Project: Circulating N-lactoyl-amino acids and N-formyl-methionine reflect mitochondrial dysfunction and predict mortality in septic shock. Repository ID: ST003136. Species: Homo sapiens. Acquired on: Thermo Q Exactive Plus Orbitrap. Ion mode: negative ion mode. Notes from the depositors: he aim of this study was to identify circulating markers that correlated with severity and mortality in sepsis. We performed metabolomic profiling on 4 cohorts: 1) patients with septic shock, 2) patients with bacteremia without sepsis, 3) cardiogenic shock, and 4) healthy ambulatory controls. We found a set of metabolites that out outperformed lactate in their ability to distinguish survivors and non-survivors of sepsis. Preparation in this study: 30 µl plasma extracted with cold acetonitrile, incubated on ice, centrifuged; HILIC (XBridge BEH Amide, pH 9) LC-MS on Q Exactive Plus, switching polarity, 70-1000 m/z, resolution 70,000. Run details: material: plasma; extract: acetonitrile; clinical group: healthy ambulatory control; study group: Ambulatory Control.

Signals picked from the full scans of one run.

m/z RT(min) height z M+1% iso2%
264.998 5.36 3.4e5 - - -
337.095 5.36 2.4e5 - - -
365.139 5.36 2.0e5 - - -
122.025 5.36 5.3e4 - - -
100.004 5.36 5.0e4 - - -
234.976 5.36 3.4e4 - - -
88.041 5.38 3.6e5 - - -
74.024 5.40 7.4e5 - - -
278.118 5.40 1.5e5 - - -
225.062 5.40 1.4e5 - - -
231.082 5.40 1.3e5 - - -
141.067 5.40 8.5e4 - - -
278.929 5.40 6.0e4 - - -
92.975 5.40 5.7e4 - - -
312.823 5.40 4.0e4 - - -
200.033 5.42 2.7e5 - - -
253.093 5.42 2.4e5 - - -
247.023 5.42 1.8e5 - - -
435.031 5.42 1.6e5 - - -
283.053 5.42 1.4e5 - - -
313.114 5.42 1.4e5 - - -
400.931 5.42 1.2e5 - - -
134.036 5.42 6.9e4 - - -
339.053 5.42 5.7e4 - - -
590.813 5.42 5.5e4 - - -
134.047 5.42 4.6e4 - - -
337.054 5.44 7.9e5 - - -
343.074 5.44 5.5e5 - - -
157.001 5.44 5.4e5 - - -
187.001 5.44 4.7e5 - - -
190.011 5.44 3.4e5 - - -
143.970 5.44 3.0e5 - - -
277.033 5.44 2.3e5 - - -
168.991 5.44 1.5e5 - - -
233.007 5.44 1.4e5 - - -
441.052 5.44 1.2e5 - - -
127.051 5.44 1.1e5 - - -
217.012 5.44 1.1e5 - - -
212.033 5.44 8.1e4 - - -
258.945 5.44 6.0e4 - - -
450.845 5.44 5.2e4 - - -
336.971 5.46 8.5e5 - - -
434.948 5.46 4.8e5 - - -
238.994 5.46 4.4e5 - - -
256.947 5.46 4.1e5 - - -
436.906 5.46 3.0e5 - - -
882.765 5.46 2.7e5 1 27 75
160.968 5.46 2.5e5 - - -
532.925 5.46 2.1e5 - - -
650.852 5.46 1.7e5 - - -
240.952 5.46 1.6e5 - - -
436.946 5.46 1.2e5 - - -
171.006 5.46 1.2e5 - - -
293.919 5.46 1.2e5 - - -
338.969 5.46 1.1e5 - - -
630.903 5.46 1.0e5 - - -
340.927 5.46 1.0e5 - - -
690.809 5.46 9.5e4 - - -
215.015 5.46 5.5e4 - - -
452.902 5.48 8.6e5 1 13 29
588.834 5.48 8.4e5 1 13 38
490.857 5.48 7.2e5 1 10 38
744.853 5.48 6.9e5 1 16 54
550.878 5.48 6.3e5 1 13 43
784.788 5.48 5.3e5 1 31 64
356.940 5.48 4.8e5 - - -
454.919 5.48 4.8e5 - - -
354.925 5.48 4.5e5 - - -
604.866 5.48 4.4e5 - - -
433.906 5.48 4.1e5 - - -
648.853 5.48 3.7e5 - - -
552.896 5.48 3.5e5 - - -
160.993 5.48 3.2e5 - - -
606.864 5.48 2.0e5 - - -
531.883 5.48 1.6e5 - - -
230.043 5.48 1.4e5 - - -
844.827 5.48 1.3e5 - - -
412.908 5.48 1.3e5 - - -
435.905 5.48 9.9e4 - - -
122.960 5.48 8.9e4 - - -
146.025 5.48 7.9e4 - - -
296.919 5.48 7.1e4 - - -
141.974 5.50 6.2e5 - - -
97.977 5.50 5.4e5 - - -
338.929 5.50 3.8e5 - - -
132.946 5.50 3.5e5 - - -
155.923 5.50 2.2e5 - - -
108.013 5.50 2.2e5 - - -
158.068 5.50 2.1e5 - - -
842.830 5.50 1.9e5 - - -
134.944 5.50 1.1e5 - - -
534.883 5.50 1.1e5 - - -
391.896 5.50 9.7e4 - - -
356.923 5.50 8.0e4 - - -
88.238 5.50 7.7e4 - - -
592.831 5.50 6.2e4 - - -
675.902 5.52 4.2e5 - - -
237.953 5.52 3.4e5 - - -
718.848 5.52 2.8e5 - - -
187.109 5.52 2.3e5 - - -
720.846 5.52 1.2e5 - - -
367.966 5.52 8.2e4 - - -
328.901 5.52 7.8e4 - - -
173.053 5.54 8.5e5 - - -
511.985 5.54 8.3e5 - - -
319.041 5.54 7.7e5 - - -
577.926 5.54 7.6e5 1 12 45
514.995 5.54 7.2e5 - - -
170.043 5.54 7.0e5 - - -
440.948 5.54 6.3e5 - - -
339.961 5.54 6.1e5 - - -
169.002 5.54 5.7e5 - - -
410.998 5.54 5.6e5 - - -
191.007 5.54 4.9e5 - - -
678.912 5.54 4.8e5 - - -
437.938 5.54 4.7e5 - - -
609.962 5.54 4.7e5 - - -
175.012 5.54 4.2e5 - - -
416.006 5.54 4.1e5 - - -
92.048 5.54 3.7e5 - - -
147.017 5.54 3.7e5 - - -
93.055 5.54 3.7e5 - - -
187.997 5.54 3.3e5 - - -
612.972 5.54 3.3e5 - - -
244.994 5.54 3.2e5 - - -
419.016 5.54 3.0e5 - - -
326.940 5.54 3.0e5 - - -
260.065 5.54 3.0e5 - - -
144.007 5.54 3.0e5 - - -
202.080 5.54 2.9e5 - - -
219.038 5.54 2.8e5 - - -
205.090 5.54 2.8e5 - - -
508.974 5.54 2.8e5 - - -
535.915 5.54 2.7e5 - - -
538.925 5.54 2.6e5 - - -
484.938 5.54 2.1e5 - - -
89.037 5.54 2.0e5 - - -
442.946 5.54 2.0e5 - - -
707.939 5.54 1.9e5 - - -
715.838 5.54 1.9e5 - - -
257.055 5.54 1.9e5 - - -
424.917 5.54 1.9e5 - - -
344.969 5.54 1.7e5 - - -
323.930 5.54 1.7e5 - - -
776.889 5.54 1.6e5 - - -
190.024 5.54 1.5e5 - - -
341.959 5.54 1.5e5 - - -
421.907 5.54 1.3e5 - - -
522.894 5.54 1.2e5 - - -
119.045 5.54 1.2e5 - - -
258.964 5.54 1.1e5 - - -
540.923 5.54 1.1e5 - - -
375.009 5.54 9.4e4 - - -
199.038 5.54 8.2e4 - - -
636.902 5.54 8.2e4 - - -
100.041 5.54 4.8e4 - - -
157.015 5.56 3.9e5 - - -
156.970 5.56 3.8e5 - - -
170.033 5.56 3.7e5 - - -
370.078 5.56 3.1e5 - - -
172.002 5.56 2.3e5 - - -
241.984 5.56 2.1e5 - - -
582.914 5.56 1.1e5 - - -
257.066 5.58 5.7e5 - - -
263.095 5.58 5.6e5 - - -
168.078 5.58 5.3e5 - - -
260.084 5.58 3.8e5 - - -
266.055 5.58 2.9e5 - - -
326.016 5.58 2.6e5 - - -
427.012 5.58 2.6e5 - - -
158.070 5.58 1.5e5 - - -
213.039 5.58 1.2e5 - - -
314.931 5.58 8.4e4 - - -
394.859 5.59 1.2e5 - - -
177.041 5.59 9.4e4 - - -
141.955 5.59 6.0e4 - - -
271.070 5.61 5.8e5 - - -
201.124 5.61 3.4e5 - - -
274.124 5.61 3.1e5 - - -
221.031 5.61 2.5e5 - - -
238.093 5.61 2.5e5 - - -
350.869 5.61 2.3e5 - - -
149.055 5.61 2.2e5 - - -
244.113 5.61 1.7e5 - - -
214.023 5.61 1.6e5 - - -
145.062 5.61 1.5e5 - - -
139.994 5.61 1.5e5 - - -
267.090 5.61 1.5e5 - - -
116.047 5.61 1.4e5 - - -
296.882 5.61 1.4e5 - - -
265.075 5.61 1.3e5 - - -
254.891 5.61 8.9e4 - - -
90.010 5.61 7.5e4 - - -
546.823 5.61 7.4e4 - - -
352.868 5.61 7.2e4 - - -
492.837 5.61 6.1e4 - - -
256.236 5.61 4.2e4 - - -
271.114 5.63 7.1e5 - - -
129.019 5.63 7.0e5 1 9 -
277.134 5.63 4.6e5 - - -
